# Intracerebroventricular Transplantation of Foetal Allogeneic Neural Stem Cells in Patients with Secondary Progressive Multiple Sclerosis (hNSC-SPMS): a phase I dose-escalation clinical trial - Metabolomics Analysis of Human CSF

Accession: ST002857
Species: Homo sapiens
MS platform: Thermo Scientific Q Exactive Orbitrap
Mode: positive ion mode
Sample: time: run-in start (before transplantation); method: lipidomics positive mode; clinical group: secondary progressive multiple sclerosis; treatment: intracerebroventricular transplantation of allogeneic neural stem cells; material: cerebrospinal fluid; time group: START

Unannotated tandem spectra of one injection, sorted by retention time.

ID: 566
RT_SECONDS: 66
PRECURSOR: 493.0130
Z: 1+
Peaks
63.079,555
64.977,517
104.993,1000
112.073,542
128.171,487
198.999,511
207.847,639
247.004,832
441.113,632

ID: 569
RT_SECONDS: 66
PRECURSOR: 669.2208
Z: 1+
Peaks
59.061,725
131.024,839
333.314,1000
370.405,853

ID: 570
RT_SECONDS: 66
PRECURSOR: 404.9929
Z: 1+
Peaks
68.918,504
104.993,1000
133.835,585
202.223,632
235.139,599
283.726,638
357.302,645

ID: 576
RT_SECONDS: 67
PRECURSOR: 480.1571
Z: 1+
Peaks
63.031,305
91.058,1000
106.016,350
114.046,342
169.806,394
335.835,379
359.029,589

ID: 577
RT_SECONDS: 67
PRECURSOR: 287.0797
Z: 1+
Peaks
62.983,323
204.850,186
204.994,286
227.021,1000
227.041,280
229.001,270
247.012,233

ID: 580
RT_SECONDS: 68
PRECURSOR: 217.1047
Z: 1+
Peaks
52.981,108
54.008,149
54.011,120
85.967,146
217.104,1000

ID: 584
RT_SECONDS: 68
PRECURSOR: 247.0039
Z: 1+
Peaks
54.125,33
54.496,33
59.753,35
64.773,33
88.206,36
89.333,42
104.993,1000
156.109,57

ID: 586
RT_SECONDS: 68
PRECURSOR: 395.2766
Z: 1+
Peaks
53.109,121
56.602,120
60.360,125
62.000,125
187.569,173
239.062,144
395.276,1000

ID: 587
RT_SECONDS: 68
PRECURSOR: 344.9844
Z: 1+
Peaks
58.665,110
79.618,101
82.802,121
83.686,141
104.993,1000
205.683,137
261.030,407
262.982,257

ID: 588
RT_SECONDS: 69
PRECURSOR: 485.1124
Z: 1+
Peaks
135.081,412
296.201,430
300.104,376
331.185,399
485.109,1000

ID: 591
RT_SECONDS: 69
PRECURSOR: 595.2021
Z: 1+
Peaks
59.061,1000
108.926,636
320.217,704
391.168,743
438.735,712
528.954,792

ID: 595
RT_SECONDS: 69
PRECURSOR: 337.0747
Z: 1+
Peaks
73.664,24
164.529,28
169.177,24
310.828,27
337.075,1000

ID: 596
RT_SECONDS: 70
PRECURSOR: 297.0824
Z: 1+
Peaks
73.048,75
91.058,239
225.043,147
265.020,58
266.999,201
281.051,298
283.030,1000

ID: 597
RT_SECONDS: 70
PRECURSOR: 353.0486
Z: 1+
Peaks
113.125,548
128.953,1000
163.830,532
173.224,620
196.085,684

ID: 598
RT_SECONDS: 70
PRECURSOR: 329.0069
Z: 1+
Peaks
104.993,1000
131.172,74
227.022,363
247.005,154

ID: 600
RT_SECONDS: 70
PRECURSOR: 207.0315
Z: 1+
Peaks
57.345,357
67.993,309
75.644,374
82.159,322
90.500,336
92.161,448
110.466,367
143.037,1000
198.377,334

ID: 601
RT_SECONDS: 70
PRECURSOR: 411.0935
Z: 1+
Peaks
50.808,12
65.601,13
69.221,12
79.582,14
84.811,13
100.650,15
104.993,46
247.003,25
249.514,18
411.093,1000

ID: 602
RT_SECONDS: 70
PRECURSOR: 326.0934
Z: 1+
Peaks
66.981,122
91.057,125
180.028,149
261.031,1000
281.191,157
303.054,208

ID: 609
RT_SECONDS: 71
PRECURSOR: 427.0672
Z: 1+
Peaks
59.946,842
61.994,823
63.057,813
81.034,912
212.202,1000

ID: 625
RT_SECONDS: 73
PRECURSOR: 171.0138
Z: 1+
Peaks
72.045,680
89.072,930
95.111,365
171.015,1000

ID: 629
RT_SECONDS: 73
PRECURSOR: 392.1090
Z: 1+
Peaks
66.956,106
73.048,156
91.058,1000
92.057,216
135.096,124
168.055,135
172.934,134
224.065,228
226.043,298
227.042,169
228.043,141
243.132,124
282.794,120
300.065,179
302.059,373
344.000,156
345.976,248
360.031,127

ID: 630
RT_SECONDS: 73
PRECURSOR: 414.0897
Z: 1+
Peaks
91.058,193
118.997,67
270.899,71
319.733,84
341.674,99
414.091,1000

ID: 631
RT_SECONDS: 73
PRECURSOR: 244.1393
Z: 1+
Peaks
55.922,26
95.932,31
101.009,102
119.019,905
137.030,755
142.035,691
160.045,392
161.042,53
161.066,1000
174.204,33
179.052,38
179.077,824
184.082,44

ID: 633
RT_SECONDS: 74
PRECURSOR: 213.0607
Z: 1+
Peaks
87.057,540
105.050,463
169.035,592
171.015,1000
171.030,849

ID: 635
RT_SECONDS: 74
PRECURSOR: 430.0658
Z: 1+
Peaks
50.684,650
52.009,644
83.246,915
98.528,866
147.222,936
175.423,863
184.182,801
200.345,890
271.248,1000

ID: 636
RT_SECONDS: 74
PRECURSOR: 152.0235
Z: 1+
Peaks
51.260,760
51.312,661
52.534,714
55.439,783
82.139,741
104.500,1000
105.868,985

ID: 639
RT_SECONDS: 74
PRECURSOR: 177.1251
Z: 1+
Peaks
98.976,870
116.986,1000
134.996,768
153.007,370

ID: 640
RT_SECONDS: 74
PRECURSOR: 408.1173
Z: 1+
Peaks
52.979,59
73.048,195
79.030,72
91.058,1000
151.890,76
342.998,202
344.976,344
359.028,692
402.295,71

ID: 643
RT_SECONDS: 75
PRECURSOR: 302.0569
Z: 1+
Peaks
52.806,65
52.893,65
82.387,61
105.677,78
119.246,77
138.535,78
240.566,82
296.122,86
302.060,1000

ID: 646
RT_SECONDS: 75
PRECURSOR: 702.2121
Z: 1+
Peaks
112.081,757
123.027,1000
141.148,877
190.805,878
234.933,846

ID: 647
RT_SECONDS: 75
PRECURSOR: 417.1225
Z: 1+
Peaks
91.058,436
231.218,287
292.819,302
297.803,321
357.068,1000
359.386,367

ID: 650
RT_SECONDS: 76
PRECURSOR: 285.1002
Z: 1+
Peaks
76.940,27
212.013,26
224.063,36
225.043,1000
225.062,475
226.044,81
227.021,160
227.040,949
229.000,59
229.021,91
261.030,47
268.980,36

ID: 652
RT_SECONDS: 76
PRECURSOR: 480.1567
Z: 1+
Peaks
62.952,296
91.058,1000
249.916,394
359.028,595
443.463,360

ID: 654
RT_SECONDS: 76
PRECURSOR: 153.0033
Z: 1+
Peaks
124.100,1000

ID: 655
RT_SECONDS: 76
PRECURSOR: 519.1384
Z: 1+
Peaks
161.029,547
299.061,1000
326.774,553
380.982,598
410.120,496

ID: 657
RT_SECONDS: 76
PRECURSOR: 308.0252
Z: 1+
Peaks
104.993,381
107.926,402
179.855,358
181.115,366
225.043,1000
284.718,379

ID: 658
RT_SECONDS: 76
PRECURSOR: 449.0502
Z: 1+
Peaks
116.932,998
119.897,1000
227.155,838
248.158,955
279.245,964
303.673,991
441.875,930

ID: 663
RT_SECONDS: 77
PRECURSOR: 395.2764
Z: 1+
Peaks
74.963,123
75.088,119
103.082,125
203.828,113
228.161,127
395.276,1000

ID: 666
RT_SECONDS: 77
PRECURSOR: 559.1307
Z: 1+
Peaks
50.003,761
84.017,813
93.961,1000
307.179,852
328.766,954
382.978,899

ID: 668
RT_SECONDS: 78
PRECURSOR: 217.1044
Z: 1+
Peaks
51.127,99
62.156,99
68.737,124
104.654,121
112.086,137
152.556,117
217.105,1000

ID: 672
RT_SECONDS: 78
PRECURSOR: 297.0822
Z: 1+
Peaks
73.048,98
91.058,184
93.932,22
220.128,24
225.043,113
265.020,38
266.998,177
281.050,246
283.030,1000

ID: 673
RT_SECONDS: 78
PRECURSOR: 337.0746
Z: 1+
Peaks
58.978,49
182.178,67
191.159,62
337.074,1000

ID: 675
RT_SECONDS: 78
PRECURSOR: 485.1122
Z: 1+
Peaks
61.999,706
190.797,849
220.217,901
281.005,782
485.110,1000

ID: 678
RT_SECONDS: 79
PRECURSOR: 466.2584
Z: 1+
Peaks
61.018,856
107.976,900
123.029,796
190.230,888
209.117,900
311.879,1000

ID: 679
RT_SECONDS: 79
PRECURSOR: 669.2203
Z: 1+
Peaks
59.061,1000
73.017,375
292.035,422
295.869,445

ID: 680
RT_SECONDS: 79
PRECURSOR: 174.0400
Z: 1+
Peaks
51.831,650
54.165,709
67.423,764
70.701,1000
82.069,793
96.697,920
145.115,792

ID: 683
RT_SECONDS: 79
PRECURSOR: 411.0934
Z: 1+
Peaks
55.292,20
59.125,21
63.336,21
104.993,35
134.512,26
149.713,24
183.595,25
359.883,27
411.093,1000

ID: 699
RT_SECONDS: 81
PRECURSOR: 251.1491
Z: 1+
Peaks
55.059,26
75.045,39
104.950,25
149.045,165
167.055,1000
169.036,35
209.102,233

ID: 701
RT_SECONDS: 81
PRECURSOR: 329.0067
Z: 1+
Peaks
104.993,1000
130.914,91
148.953,88
194.868,100
227.023,234
247.006,98
270.730,87

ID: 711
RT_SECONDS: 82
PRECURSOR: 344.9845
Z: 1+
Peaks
67.948,170
104.993,1000
136.149,179
138.875,202
261.031,983
303.055,224

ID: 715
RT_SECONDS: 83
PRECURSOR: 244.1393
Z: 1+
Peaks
69.101,21
84.902,24
101.009,70
119.019,1000
124.025,42
137.030,613
142.035,593
160.046,300
161.028,31
161.041,35
161.066,780
179.076,729
184.082,62
197.866,28
202.092,29

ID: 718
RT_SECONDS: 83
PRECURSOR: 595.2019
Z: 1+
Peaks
221.976,893
254.903,761
297.054,952
297.185,836
560.156,1000

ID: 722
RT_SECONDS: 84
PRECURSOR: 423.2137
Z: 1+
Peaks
59.969,859
262.189,921
264.968,927
278.255,862
423.212,1000

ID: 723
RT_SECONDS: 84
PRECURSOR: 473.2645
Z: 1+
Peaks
55.908,521
59.061,1000
87.098,628
87.970,725
154.007,614
238.034,755

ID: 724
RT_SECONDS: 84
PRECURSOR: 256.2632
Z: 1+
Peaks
84.841,410
91.519,512
125.947,534
256.263,1000

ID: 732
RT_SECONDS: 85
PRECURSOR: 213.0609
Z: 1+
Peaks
50.119,868
75.600,940
90.504,971
164.470,1000

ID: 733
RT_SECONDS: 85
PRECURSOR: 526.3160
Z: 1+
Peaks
56.417,831
56.860,635
61.595,842
65.353,748
70.602,808
91.143,878
135.081,1000
136.424,937
227.481,931
318.387,932
392.072,898

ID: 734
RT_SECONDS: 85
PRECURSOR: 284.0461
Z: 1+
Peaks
53.902,28
87.997,33
138.949,39
223.064,101
224.064,472
225.043,224
226.044,1000
228.023,83

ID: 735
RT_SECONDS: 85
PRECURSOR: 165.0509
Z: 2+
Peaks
101.009,61
119.019,633
124.025,50
137.029,385
142.035,1000
160.046,448

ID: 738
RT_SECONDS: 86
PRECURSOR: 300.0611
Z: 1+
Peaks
145.885,29
284.031,81
286.029,125
300.062,1000

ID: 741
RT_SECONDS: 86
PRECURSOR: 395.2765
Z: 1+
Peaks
64.946,322
71.003,376
81.907,383
151.001,349
166.176,373
247.252,370
260.741,339
320.892,377
357.398,333
374.939,340
385.330,363
395.277,1000

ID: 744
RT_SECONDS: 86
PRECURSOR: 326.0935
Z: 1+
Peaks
56.920,152
74.088,162
133.887,199
192.245,233
261.031,1000
271.300,210

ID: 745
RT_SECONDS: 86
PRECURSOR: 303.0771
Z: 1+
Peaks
57.947,672
64.077,646
86.001,812
92.988,722
157.827,717
261.030,1000
